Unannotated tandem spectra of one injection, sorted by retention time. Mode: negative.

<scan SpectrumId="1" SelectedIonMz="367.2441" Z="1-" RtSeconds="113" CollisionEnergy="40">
<moz>57.7870 69.2429 69.5450 70.4576 82.6692 141.0273 171.3927</moz>
<y>877 889 857 864 824 1000 899</y>
</scan>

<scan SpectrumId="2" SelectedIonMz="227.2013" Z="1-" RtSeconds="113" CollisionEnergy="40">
<moz>56.7988 56.8019 227.2013</moz>
<y>11 12 1000</y>
</scan>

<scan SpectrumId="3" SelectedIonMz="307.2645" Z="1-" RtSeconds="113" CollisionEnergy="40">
<moz>59.9340 85.0453 301.7814 307.2635</moz>
<y>149 133 196 1000</y>
</scan>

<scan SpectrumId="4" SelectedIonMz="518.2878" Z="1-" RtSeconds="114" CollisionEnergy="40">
<moz>78.9579 140.0110 179.1612 196.0378 239.2381 266.9057 281.0356 301.7840 436.2839</moz>
<y>699 172 67 117 185 88 80 126 1000</y>
</scan>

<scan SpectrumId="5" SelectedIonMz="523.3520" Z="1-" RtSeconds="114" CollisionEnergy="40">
<moz>120.1528 121.8678 162.1762 270.1797 301.7903 455.1342 466.3341</moz>
<y>258 236 247 257 1000 272 520</y>
</scan>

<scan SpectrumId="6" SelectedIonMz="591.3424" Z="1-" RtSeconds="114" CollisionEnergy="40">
<moz>60.7184 65.4190 85.3386 301.7800 548.9741</moz>
<y>561 631 584 1000 699</y>
</scan>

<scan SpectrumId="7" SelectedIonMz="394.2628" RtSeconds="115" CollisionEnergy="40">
<moz>61.9871 80.2564 107.1965 116.5240 193.6502 215.6185 301.7933</moz>
<y>1000 166 181 175 166 168 555</y>
</scan>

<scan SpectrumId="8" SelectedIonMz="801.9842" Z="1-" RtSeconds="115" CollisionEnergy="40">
<moz>61.9871 215.8588 301.7855 451.4033</moz>
<y>1000 41 87 31</y>
</scan>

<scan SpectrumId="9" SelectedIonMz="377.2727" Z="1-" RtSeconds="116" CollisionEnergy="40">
<moz>213.2616 253.8860 301.7705 301.8130</moz>
<y>404 354 1000 797</y>
</scan>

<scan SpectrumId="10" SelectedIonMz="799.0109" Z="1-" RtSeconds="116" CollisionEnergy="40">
<moz>59.0126 76.9485 83.8745 104.0503 218.9851 270.7506 301.7767 301.8083 361.7371 410.2050</moz>
<y>1000 87 84 97 101 102 136 137 100 109</y>
</scan>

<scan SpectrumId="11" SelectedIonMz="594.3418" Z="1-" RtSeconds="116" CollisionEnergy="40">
<moz>138.9426 165.9785 217.2149 281.2496 301.7943 483.0851 510.4451 534.2439 573.8405</moz>
<y>263 272 281 1000 353 343 252 289 266</y>
</scan>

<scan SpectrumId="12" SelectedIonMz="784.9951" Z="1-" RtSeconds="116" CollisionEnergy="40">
<moz>65.0333 137.8923 301.7943 455.2696 566.9807</moz>
<y>550 560 1000 579 533</y>
</scan>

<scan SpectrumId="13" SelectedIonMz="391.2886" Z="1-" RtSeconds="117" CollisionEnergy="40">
<moz>59.0125 301.7922 312.8505</moz>
<y>1000 48 21</y>
</scan>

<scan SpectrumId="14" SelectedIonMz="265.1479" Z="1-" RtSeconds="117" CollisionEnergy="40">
<moz>52.0533 52.0572 96.9589 198.0667 201.1741 265.1479</moz>
<y>51 42 1000 52 54 963</y>
</scan>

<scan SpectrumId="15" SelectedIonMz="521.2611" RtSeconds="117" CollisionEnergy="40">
<moz>78.9580 86.0216 175.2103 301.7954 386.3885 436.2793</moz>
<y>495 264 267 1000 337 476</y>
</scan>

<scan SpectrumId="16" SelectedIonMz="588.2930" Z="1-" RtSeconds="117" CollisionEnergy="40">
<moz>75.0208 132.0050 217.2689 281.2473 505.8015 506.2898</moz>
<y>140 171 168 1000 177 514</y>
</scan>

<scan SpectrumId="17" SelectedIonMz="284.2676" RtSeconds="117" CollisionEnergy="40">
<moz>63.6464 113.8277 169.6621 196.1348 238.5549 275.5204 284.2680</moz>
<y>138 163 146 171 161 165 1000</y>
</scan>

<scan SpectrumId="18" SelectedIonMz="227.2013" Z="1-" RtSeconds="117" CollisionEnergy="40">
<moz>50.6505 112.2439 121.3015 121.4717 125.1333 129.7252 150.4413 214.4806 227.2010</moz>
<y>12 11 12 12 11 13 12 11 1000</y>
</scan>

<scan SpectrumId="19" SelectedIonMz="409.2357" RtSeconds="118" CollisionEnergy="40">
<moz>239.8023 249.7404 283.2428 301.7891 327.2330 391.2343</moz>
<y>311 352 514 1000 806 718</y>
</scan>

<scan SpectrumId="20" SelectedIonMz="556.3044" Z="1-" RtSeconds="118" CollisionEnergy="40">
<moz>52.0232 78.9577 154.8270 301.7749 331.2656</moz>
<y>178 240 168 231 1000</y>
</scan>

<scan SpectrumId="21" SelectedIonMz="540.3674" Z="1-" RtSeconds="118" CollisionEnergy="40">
<moz>59.0126 78.9579 86.0232 168.0424 296.2851 301.7703 301.8061 466.3309</moz>
<y>263 652 133 185 126 159 372 1000</y>
</scan>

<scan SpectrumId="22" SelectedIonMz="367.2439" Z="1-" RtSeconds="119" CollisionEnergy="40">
<moz>74.9894 301.8001 325.8071 331.2703</moz>
<y>469 1000 475 552</y>
</scan>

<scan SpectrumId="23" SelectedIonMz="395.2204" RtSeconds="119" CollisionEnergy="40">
<moz>61.9873 103.0233 239.1667 301.7862 307.7360 327.2322</moz>
<y>582 464 468 1000 461 906</y>
</scan>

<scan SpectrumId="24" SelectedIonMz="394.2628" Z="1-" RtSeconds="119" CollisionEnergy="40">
<moz>61.9871 91.9920 124.8576 279.1493 301.7940</moz>
<y>1000 250 229 271 458</y>
</scan>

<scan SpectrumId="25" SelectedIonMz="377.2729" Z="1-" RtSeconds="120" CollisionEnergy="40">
<moz>172.9471 190.1982 279.8222 301.7838</moz>
<y>369 365 366 1000</y>
</scan>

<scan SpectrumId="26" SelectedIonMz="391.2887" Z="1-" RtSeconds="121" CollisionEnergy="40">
<moz>59.0125 104.9651</moz>
<y>1000 20</y>
</scan>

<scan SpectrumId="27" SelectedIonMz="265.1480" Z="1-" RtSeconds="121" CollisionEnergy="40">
<moz>79.4107 86.3358 96.9590 105.6133 190.6571 256.3985 265.1483</moz>
<y>53 47 1000 56 71 65 930</y>
</scan>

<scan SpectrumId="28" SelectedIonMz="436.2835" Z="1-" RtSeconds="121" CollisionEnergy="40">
<moz>78.9578 196.0369 301.8091 341.9167 375.3368 436.2861</moz>
<y>866 308 298 225 280 1000</y>
</scan>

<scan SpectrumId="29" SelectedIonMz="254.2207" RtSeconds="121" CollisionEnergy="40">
<moz>50.3848 57.5808 61.9095 70.1560 83.2768 83.4745 153.1427 254.2208</moz>
<y>41 48 38 52 43 40 42 1000</y>
</scan>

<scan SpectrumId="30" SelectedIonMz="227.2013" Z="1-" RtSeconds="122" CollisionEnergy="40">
<moz>56.8021 69.4714 93.2811 106.4358 120.5732 145.6616 187.3218 227.2013</moz>
<y>18 17 18 17 18 16 18 1000</y>
</scan>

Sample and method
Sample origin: Homo sapiens
MS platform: Thermo Q Exactive HF hybrid Orbitrap
Strain: A549
Material: A549 cells
Time: 4 days
Treatment: mock infection (DMEM only)
Title: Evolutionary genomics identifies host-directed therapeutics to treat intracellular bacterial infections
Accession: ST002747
